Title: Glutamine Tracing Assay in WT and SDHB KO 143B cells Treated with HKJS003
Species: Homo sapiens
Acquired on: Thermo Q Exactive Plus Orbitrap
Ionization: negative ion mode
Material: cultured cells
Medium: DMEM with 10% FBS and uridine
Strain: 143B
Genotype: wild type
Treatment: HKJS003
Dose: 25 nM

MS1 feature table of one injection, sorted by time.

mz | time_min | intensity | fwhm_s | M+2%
613.140 | 9.21 | 1.1e5 | 12 | -
495.183 | 9.21 | 2.8e5 | 9 | -
607.114 | 9.21 | 1.3e5 | 13 | -
266.922 | 9.23 | 1.8e5 | 9 | -
178.884 | 9.23 | 1.5e5 | 10 | -
286.927 | 9.23 | 1.2e5 | 7 | -
467.151 | 9.23 | 1.1e5 | 10 | -
273.038 | 9.23 | 9.9e4 | 17 | -
180.899 | 9.23 | 8.6e4 | 9 | -
179.891 | 9.23 | 7.2e4 | 6 | -
186.157 | 9.23 | 5.8e4 | 7 | -
269.916 | 9.24 | 3.3e5 | 10 | -
398.956 | 9.24 | 2.8e5 | 9 | -
270.914 | 9.24 | 7.7e4 | 10 | -
380.945 | 9.24 | 7.4e4 | 9 | -
482.170 | 9.24 | 7.1e4 | 11 | -
346.894 | 9.26 | 2.4e5 | 7 | -
203.068 | 9.26 | 2.1e5 | 20 | -
196.894 | 9.26 | 8.0e4 | 10 | -
357.000 | 9.26 | 7.1e4 | 9 | -
211.134 | 9.26 | 6.1e4 | 9 | -
258.039 | 9.26 | 2.7e5 | 12 | -
320.029 | 9.28 | 1.9e5 | 7 | -
399.010 | 9.28 | 1.7e5 | 6 | -
137.046 | 9.28 | 1.0e5 | 6 | -
132.041 | 9.28 | 7.7e4 | 14 | -
83.013 | 9.28 | 7.3e4 | 20 | -
111.008 | 9.28 | 6.8e4 | 10 | -
87.019 | 9.28 | 6.7e4 | 7 | -
79.029 | 9.28 | 6.1e4 | 6 | -
246.968 | 9.28 | 1.8e5 | 9 | -
315.013 | 9.28 | 6.2e4 | 7 | -
328.937 | 9.30 | 2.4e5 | 6 | -
259.064 | 9.30 | 1.2e5 | 9 | -
126.055 | 9.30 | 8.5e4 | 46 | -
200.173 | 9.30 | 7.3e4 | 10 | -
180.989 | 9.30 | 6.9e4 | 23 | -
164.115 | 9.30 | 6.6e4 | 13 | -
476.075 | 9.31 | 6.0e4 | 7 | -
204.963 | 9.33 | 2.7e5 | 12 | -
445.123 | 9.33 | 1.2e5 | 6 | -
239.016 | 9.33 | 1.0e5 | 12 | -
200.949 | 9.33 | 8.8e4 | 10 | -
367.900 | 9.33 | 8.4e4 | 10 | -
162.893 | 9.33 | 6.2e4 | 12 | -
202.956 | 9.33 | 5.8e4 | 7 | -
370.900 | 9.33 | 8.6e4 | 10 | -
229.083 | 9.35 | 1.6e5 | 10 | -
152.034 | 9.35 | 1.5e5 | 13 | -
244.940 | 9.35 | 1.5e5 | 9 | -
115.920 | 9.35 | 1.4e5 | 19 | -
371.899 | 9.35 | 8.8e4 | 10 | -
247.950 | 9.35 | 7.0e4 | 10 | -
372.899 | 9.35 | 6.9e4 | 10 | -
213.149 | 9.35 | 6.6e4 | 6 | -
250.957 | 9.35 | 6.2e4 | 9 | -
140.071 | 9.35 | 5.9e4 | 9 | -
134.894 | 9.38 | 3.7e5 | 29 | -
232.953 | 9.38 | 2.3e5 | 10 | -
172.012 | 9.38 | 1.7e5 | 12 | -
227.937 | 9.38 | 8.2e4 | 10 | -
171.040 | 9.38 | 7.4e4 | 12 | -
257.115 | 9.38 | 2.2e5 | 10 | -
233.078 | 9.38 | 1.8e5 | 12 | -
375.050 | 9.40 | 1.5e5 | 7 | -
373.899 | 9.40 | 1.4e5 | 10 | -
281.139 | 9.40 | 1.2e5 | 9 | -
127.014 | 9.40 | 1.1e5 | 22 | -
262.131 | 9.40 | 8.6e4 | 9 | -
295.039 | 9.40 | 7.9e4 | 10 | 11
267.100 | 9.40 | 7.8e4 | 10 | -
238.095 | 9.40 | 7.2e4 | 4 | -
231.100 | 9.40 | 6.4e4 | 7 | -
375.901 | 9.40 | 6.2e4 | 10 | -
306.989 | 9.40 | 6.1e4 | 16 | -
276.122 | 9.40 | 5.5e4 | 11 | -
297.107 | 9.40 | 3.0e5 | 9 | -
278.135 | 9.40 | 2.5e5 | 10 | -
137.034 | 9.42 | 3.6e5 | 19 | -
166.061 | 9.42 | 2.7e5 | 27 | -
191.057 | 9.42 | 2.5e5 | 22 | -
123.019 | 9.42 | 2.5e5 | 29 | -
117.020 | 9.42 | 2.3e5 | 6 | -
94.003 | 9.42 | 2.3e5 | 7 | -
162.078 | 9.42 | 2.2e5 | 22 | -
138.030 | 9.42 | 1.6e5 | 24 | -
76.003 | 9.42 | 1.6e5 | 7 | -
104.024 | 9.42 | 1.5e5 | 20 | -
232.084 | 9.42 | 1.2e5 | 6 | -
302.124 | 9.42 | 1.2e5 | 10 | -
176.082 | 9.42 | 1.1e5 | 13 | -
203.057 | 9.42 | 1.1e5 | 9 | -
244.084 | 9.42 | 1.1e5 | 9 | -
124.039 | 9.42 | 1.0e5 | 37 | -
123.030 | 9.42 | 9.2e4 | 7 | -
217.073 | 9.42 | 9.1e4 | 10 | -
180.077 | 9.42 | 9.0e4 | 13 | -
212.057 | 9.42 | 8.6e4 | 6 | -
174.041 | 9.42 | 8.5e4 | 13 | -
109.003 | 9.42 | 8.4e4 | 6 | -
153.091 | 9.42 | 8.2e4 | 12 | -
187.073 | 9.42 | 8.0e4 | 6 | -
106.043 | 9.42 | 7.9e4 | 6 | -
126.019 | 9.42 | 7.7e4 | 6 | -
189.041 | 9.42 | 7.7e4 | 9 | -
119.035 | 9.42 | 7.5e4 | 9 | -
220.084 | 9.42 | 7.1e4 | 6 | -
150.052 | 9.42 | 6.4e4 | 7 | -
108.032 | 9.42 | 6.3e4 | 12 | -
319.089 | 9.42 | 6.3e4 | 10 | -
96.044 | 9.42 | 6.1e4 | 6 | -
206.068 | 9.42 | 6.0e4 | 6 | -
139.014 | 9.42 | 5.9e4 | 7 | -
261.029 | 9.42 | 5.9e4 | 14 | -
178.073 | 9.42 | 5.8e4 | 6 | -
252.089 | 9.42 | 5.5e4 | 6 | -
221.068 | 9.42 | 5.5e4 | 7 | -
172.957 | 9.45 | 2.7e5 | 10 | -
99.925 | 9.45 | 1.5e5 | 23 | -
118.926 | 9.45 | 1.4e5 | 10 | -
238.870 | 9.45 | 1.4e5 | 10 | -
234.872 | 9.45 | 1.2e5 | 12 | -
136.891 | 9.45 | 1.2e5 | 22 | -
260.089 | 9.45 | 1.2e5 | 12 | -
202.119 | 9.45 | 9.9e4 | 9 | -
236.870 | 9.45 | 9.3e4 | 10 | -
240.871 | 9.45 | 2.0e5 | 10 | -
328.059 | 9.45 | 6.0e4 | 14 | -
272.884 | 9.47 | 3.9e5 | 13 | -
114.933 | 9.47 | 2.6e5 | 16 | -
192.911 | 9.47 | 1.7e5 | 10 | -
143.915 | 9.47 | 1.6e5 | 20 | -
74.992 | 9.47 | 1.3e5 | 49 | -
196.903 | 9.47 | 1.3e5 | 9 | -
237.871 | 9.47 | 1.2e5 | 13 | -
193.035 | 9.47 | 8.1e4 | 6 | -
242.873 | 9.47 | 7.9e4 | 9 | -
239.871 | 9.47 | 7.0e4 | 9 | -
178.902 | 9.47 | 6.5e4 | 17 | -
230.126 | 9.47 | 6.4e4 | 9 | -
273.883 | 9.48 | 7.4e4 | 13 | -
219.062 | 9.50 | 2.0e5 | 10 | -
236.988 | 9.50 | 1.6e5 | 6 | -
241.001 | 9.50 | 1.2e5 | 6 | -
90.970 | 9.50 | 1.1e5 | 45 | -
130.094 | 9.50 | 9.1e4 | 54 | -
94.992 | 9.50 | 8.8e4 | 22 | -
136.039 | 9.52 | 8.3e4 | 12 | -
180.989 | 9.52 | 7.1e4 | 9 | -
137.071 | 9.52 | 7.1e4 | 6 | -
314.965 | 9.52 | 6.8e4 | 4 | -
222.078 | 9.52 | 6.8e4 | 7 | -
266.116 | 9.52 | 6.8e4 | 9 | -
238.073 | 9.52 | 6.7e4 | 4 | -
167.057 | 9.52 | 6.6e4 | 12 | -
318.979 | 9.52 | 6.2e4 | 4 | -
249.089 | 9.52 | 6.1e4 | 7 | -
240.100 | 9.52 | 6.1e4 | 4 | -
103.998 | 9.52 | 6.0e4 | 6 | -
350.861 | 9.52 | 6.0e4 | 9 | -
242.068 | 9.52 | 5.5e4 | 4 | -
243.042 | 9.52 | 8.0e4 | 14 | -
328.937 | 9.54 | 3.6e5 | 4 | -
236.953 | 9.54 | 1.8e5 | 6 | -
274.872 | 9.54 | 1.7e5 | 5 | -
232.939 | 9.54 | 1.5e5 | 9 | -
187.097 | 9.54 | 9.8e4 | 54 | -
341.019 | 9.54 | 5.8e4 | 17 | -
432.985 | 9.55 | 2.7e5 | 5 | -
358.948 | 9.55 | 2.5e5 | 6 | -
213.089 | 9.57 | 4.0e5 | 27 | -
201.078 | 9.57 | 3.6e5 | 27 | -
108.038 | 9.57 | 3.1e5 | 27 | -
161.082 | 9.57 | 2.8e5 | 19 | -
183.067 | 9.57 | 2.8e5 | 19 | -
188.057 | 9.57 | 2.8e5 | 22 | -
108.055 | 9.57 | 2.7e5 | 27 | -
200.094 | 9.57 | 2.7e5 | 23 | -
159.030 | 9.57 | 2.5e5 | 19 | -
200.057 | 9.57 | 2.4e5 | 23 | -
156.056 | 9.57 | 2.1e5 | 19 | -
89.013 | 9.57 | 1.9e5 | 19 | -
204.088 | 9.57 | 1.8e5 | 19 | -
185.046 | 9.57 | 1.8e5 | 12 | -
326.989 | 9.57 | 1.7e5 | 7 | -
158.035 | 9.57 | 1.6e5 | 27 | -
132.039 | 9.57 | 1.6e5 | 12 | -
182.046 | 9.57 | 1.3e5 | 10 | -
240.089 | 9.57 | 1.2e5 | 6 | -
218.068 | 9.57 | 1.0e5 | 12 | -
227.068 | 9.57 | 9.5e4 | 6 | -
217.084 | 9.57 | 8.3e4 | 6 | -
259.095 | 9.57 | 8.1e4 | 6 | -
268.095 | 9.57 | 7.5e4 | 4 | -
323.042 | 9.57 | 7.0e4 | 7 | -
227.093 | 9.57 | 6.7e4 | 6 | -
246.100 | 9.57 | 6.3e4 | 7 | -
271.095 | 9.57 | 6.3e4 | 7 | -
234.946 | 9.57 | 5.8e4 | 6 | -
137.034 | 9.59 | 2.8e5 | 13 | -
212.057 | 9.59 | 1.0e5 | 10 | -
141.066 | 9.59 | 8.4e4 | 35 | -
232.902 | 9.59 | 6.6e4 | 4 | -
253.121 | 9.59 | 6.1e4 | 7 | -
378.981 | 9.59 | 5.7e4 | 20 | -
133.008 | 9.62 | 2.8e5 | 10 | -
182.996 | 9.62 | 2.0e5 | 36 | -
136.948 | 9.62 | 9.2e4 | 20 | -
308.058 | 9.62 | 6.5e4 | 29 | -
212.094 | 9.64 | 3.9e5 | 12 | -
210.078 | 9.64 | 3.9e5 | 27 | -
164.046 | 9.64 | 3.8e5 | 29 | -
196.062 | 9.64 | 3.7e5 | 12 | -
138.066 | 9.64 | 3.6e5 | 29 | -
135.055 | 9.64 | 3.5e5 | 22 | -
134.071 | 9.64 | 3.4e5 | 22 | -
147.030 | 9.64 | 3.3e5 | 12 | -
412.883 | 9.64 | 3.2e5 | 18 | -
225.089 | 9.64 | 3.1e5 | 3 | -
228.089 | 9.64 | 3.0e5 | 3 | -
174.066 | 9.64 | 3.0e5 | 27 | -
205.072 | 9.64 | 3.0e5 | 12 | -
174.078 | 9.64 | 2.8e5 | 13 | -
96.055 | 9.64 | 2.8e5 | 27 | -
139.050 | 9.64 | 2.8e5 | 56 | -
178.061 | 9.64 | 2.7e5 | 22 | -
158.071 | 9.64 | 2.6e5 | 13 | -
135.030 | 9.64 | 2.6e5 | 29 | -
169.051 | 9.64 | 2.6e5 | 19 | -
203.093 | 9.64 | 2.6e5 | 19 | -
211.073 | 9.64 | 2.5e5 | 19 | -
237.089 | 9.64 | 2.3e5 | 3 | -
110.043 | 9.64 | 2.3e5 | 13 | -
199.062 | 9.64 | 2.2e5 | 13 | -
176.057 | 9.64 | 2.0e5 | 12 | -
232.084 | 9.64 | 2.0e5 | 4 | -
239.105 | 9.64 | 1.9e5 | 4 | -
72.992 | 9.64 | 1.9e5 | 11 | -
241.084 | 9.64 | 1.9e5 | 3 | -
213.078 | 9.64 | 1.8e5 | 23 | -
226.073 | 9.64 | 1.8e5 | 3 | -
255.100 | 9.64 | 1.7e5 | 3 | -
242.105 | 9.64 | 1.7e5 | 3 | -
243.100 | 9.64 | 1.7e5 | 10 | -
188.093 | 9.64 | 1.5e5 | 17 | -
230.104 | 9.64 | 1.4e5 | 3 | -
224.094 | 9.64 | 1.4e5 | 3 | -
189.041 | 9.64 | 1.3e5 | 10 | -
280.037 | 9.64 | 1.3e5 | 14 | -
141.029 | 9.64 | 1.3e5 | 10 | -
227.105 | 9.64 | 1.2e5 | 3 | -
252.100 | 9.64 | 1.2e5 | 10 | -
244.084 | 9.64 | 1.2e5 | 4 | -
223.073 | 9.64 | 1.1e5 | 4 | -
165.040 | 9.64 | 1.1e5 | 57 | -
253.084 | 9.64 | 1.1e5 | 10 | -
230.068 | 9.64 | 1.1e5 | 14 | -
196.950 | 9.64 | 1.1e5 | 17 | -
251.105 | 9.64 | 1.0e5 | 4 | -
239.068 | 9.64 | 9.4e4 | 4 | -
335.961 | 9.64 | 9.0e4 | 11 | -
269.116 | 9.64 | 8.9e4 | 4 | -
170.071 | 9.64 | 8.9e4 | 7 | -
258.100 | 9.64 | 8.6e4 | 4 | -
226.109 | 9.64 | 8.4e4 | 4 | -
271.095 | 9.64 | 7.9e4 | 4 | -
480.982 | 9.64 | 7.8e4 | 10 | -
238.085 | 9.64 | 7.8e4 | 4 | -
294.111 | 9.64 | 7.8e4 | 3 | -
234.099 | 9.64 | 7.3e4 | 4 | -
238.109 | 9.64 | 7.3e4 | 4 | -
254.105 | 9.64 | 7.3e4 | 4 | -
249.089 | 9.64 | 6.9e4 | 4 | -
278.116 | 9.64 | 6.9e4 | 4 | -
231.100 | 9.64 | 6.8e4 | 7 | -
269.079 | 9.64 | 6.8e4 | 3 | -
250.085 | 9.64 | 6.6e4 | 4 | -
274.025 | 9.64 | 6.6e4 | 9 | -
231.088 | 9.64 | 6.6e4 | 4 | -
226.084 | 9.64 | 6.5e4 | 7 | -
261.038 | 9.64 | 6.2e4 | 7 | -
278.975 | 9.64 | 1.8e5 | 14 | -
447.818 | 9.64 | 6.2e4 | 16 | -
71.012 | 9.66 | 4.0e5 | 16 | -
283.049 | 9.66 | 1.9e5 | 10 | -
278.032 | 9.66 | 1.8e5 | 9 | -
138.027 | 9.66 | 1.5e5 | 13 | -
295.988 | 9.66 | 1.4e5 | 11 | -
281.042 | 9.66 | 1.3e5 | 9 | -
282.045 | 9.66 | 1.1e5 | 9 | -
277.028 | 9.66 | 9.0e4 | 8 | -
234.985 | 9.66 | 8.5e4 | 13 | -
116.079 | 9.66 | 7.6e4 | 30 | -
241.987 | 9.66 | 6.3e4 | 10 | -
276.032 | 9.66 | 6.1e4 | 4 | -
275.022 | 9.67 | 2.5e5 | 9 | -
322.985 | 9.67 | 2.4e5 | 13 | -
570.911 | 9.67 | 6.5e4 | 16 | 42
276.980 | 9.69 | 4.1e5 | 16 | -
90.026 | 9.69 | 1.8e5 | 33 | -
472.934 | 9.69 | 1.1e5 | 13 | 46
235.004 | 9.69 | 9.0e4 | 6 | -
376.952 | 9.69 | 8.6e4 | 12 | -
610.800 | 9.69 | 8.0e4 | 14 | -
222.057 | 9.69 | 2.0e5 | 13 | -
278.039 | 9.69 | 1.1e5 | 10 | -
510.861 | 9.69 | 7.1e4 | 16 | -
414.846 | 9.71 | 4.1e5 | 16 | -
512.823 | 9.71 | 3.1e5 | 16 | -
98.973 | 9.71 | 2.7e5 | 19 | -
232.990 | 9.71 | 2.2e5 | 14 | -
74.998 | 9.71 | 1.9e5 | 13 | -
374.957 | 9.71 | 1.8e5 | 14 | -
429.021 | 9.71 | 1.5e5 | 12 | -
238.977 | 9.71 | 1.4e5 | 10 | -
242.990 | 9.71 | 1.3e5 | 7 | -
73.019 | 9.71 | 1.1e5 | 14 | -
436.828 | 9.71 | 1.0e5 | 17 | -
277.977 | 9.71 | 9.7e4 | 14 | -
324.981 | 9.71 | 7.9e4 | 16 | -
164.115 | 9.71 | 6.9e4 | 25 | -
323.983 | 9.71 | 6.7e4 | 13 | -
284.062 | 9.71 | 5.7e4 | 9 | -
364.945 | 9.72 | 6.7e4 | 9 | -
509.198 | 9.74 | 2.1e5 | 13 | -
390.901 | 9.74 | 2.1e5 | 14 | -
269.916 | 9.74 | 1.7e5 | 10 | -
150.979 | 9.74 | 1.7e5 | 12 | -
260.125 | 9.74 | 1.1e5 | 13 | -
89.036 | 9.74 | 1.0e5 | 125 | -
78.960 | 9.74 | 8.9e4 | 6 | -
534.805 | 9.74 | 8.8e4 | 19 | -
495.183 | 9.74 | 3.4e5 | 13 | -
481.167 | 9.76 | 3.7e5 | 12 | -
158.924 | 9.76 | 2.7e5 | 19 | -
412.870 | 9.76 | 1.3e5 | 19 | -
467.151 | 9.76 | 1.3e5 | 13 | -
125.023 | 9.76 | 9.5e4 | 9 | -
434.864 | 9.76 | 7.6e4 | 25 | -
219.007 | 9.76 | 6.5e4 | 7 | -
141.055 | 9.76 | 5.6e4 | 7 | -
454.839 | 9.76 | 7.4e4 | 25 | -
176.889 | 9.78 | 1.0e5 | 23 | -
313.116 | 9.78 | 9.6e4 | 10 | -
165.018 | 9.78 | 8.8e4 | 9 | -
496.186 | 9.78 | 8.0e4 | 16 | -
96.044 | 9.78 | 6.5e4 | 10 | -
199.097 | 9.78 | 6.0e4 | 9 | -
141.030 | 9.78 | 5.6e4 | 7 | -
236.903 | 9.81 | 3.9e5 | 17 | -
225.061 | 9.81 | 3.2e5 | 13 | -
179.884 | 9.81 | 2.0e5 | 25 | -
188.057 | 9.81 | 1.8e5 | 28 | -
437.177 | 9.81 | 1.7e5 | 27 | -
164.071 | 9.81 | 1.3e5 | 200 | -
277.034 | 9.81 | 1.2e5 | 10 | -
96.976 | 9.81 | 9.7e4 | 9 | -
177.041 | 9.81 | 9.0e4 | 7 | -
266.922 | 9.81 | 8.3e4 | 13 | -
299.015 | 9.81 | 8.0e4 | 9 | -
130.050 | 9.81 | 6.6e4 | 16 | -
395.130 | 9.81 | 1.1e5 | 21 | -
314.113 | 9.81 | 9.5e4 | 9 | -
423.162 | 9.83 | 2.7e5 | 23 | -
198.893 | 9.83 | 2.2e5 | 32 | -
198.917 | 9.83 | 1.5e5 | 71 | -
170.996 | 9.83 | 1.0e5 | 70 | -
129.031 | 9.83 | 8.6e4 | 13 | -
356.862 | 9.83 | 6.5e4 | 27 | -
387.010 | 9.84 | 7.7e4 | 12 | -
278.982 | 9.84 | 6.4e4 | 9 | -
394.846 | 9.84 | 5.7e4 | 25 | -
409.146 | 9.86 | 3.1e5 | 20 | -
117.019 | 9.86 | 2.2e5 | 14 | -
158.046 | 9.86 | 2.1e5 | 7 | -
225.089 | 9.86 | 1.9e5 | 3 | -
203.093 | 9.86 | 1.8e5 | 7 | -
107.036 | 9.86 | 1.7e5 | 4 | -
162.078 | 9.86 | 1.6e5 | 6 | -
174.078 | 9.86 | 1.6e5 | 7 | -
178.061 | 9.86 | 1.5e5 | 7 | -
135.067 | 9.86 | 1.5e5 | 9 | -
205.072 | 9.86 | 1.5e5 | 9 | -
146.054 | 9.86 | 1.5e5 | 9 | -
193.072 | 9.86 | 1.4e5 | 26 | -
191.093 | 9.86 | 1.4e5 | 7 | -
203.067 | 9.86 | 1.4e5 | 20 | -
142.040 | 9.86 | 1.3e5 | 7 | -
169.051 | 9.86 | 1.3e5 | 7 | -
152.985 | 9.86 | 1.2e5 | 20 | -
162.030 | 9.86 | 1.2e5 | 7 | -
158.071 | 9.86 | 1.2e5 | 6 | -
176.046 | 9.86 | 1.1e5 | 7 | -
159.030 | 9.86 | 1.1e5 | 9 | -
199.073 | 9.86 | 1.1e5 | 6 | -
188.093 | 9.86 | 9.9e4 | 7 | -
203.057 | 9.86 | 9.2e4 | 6 | -
217.073 | 9.86 | 9.0e4 | 6 | -
133.045 | 9.86 | 8.8e4 | 29 | -
149.054 | 9.86 | 8.7e4 | 10 | -
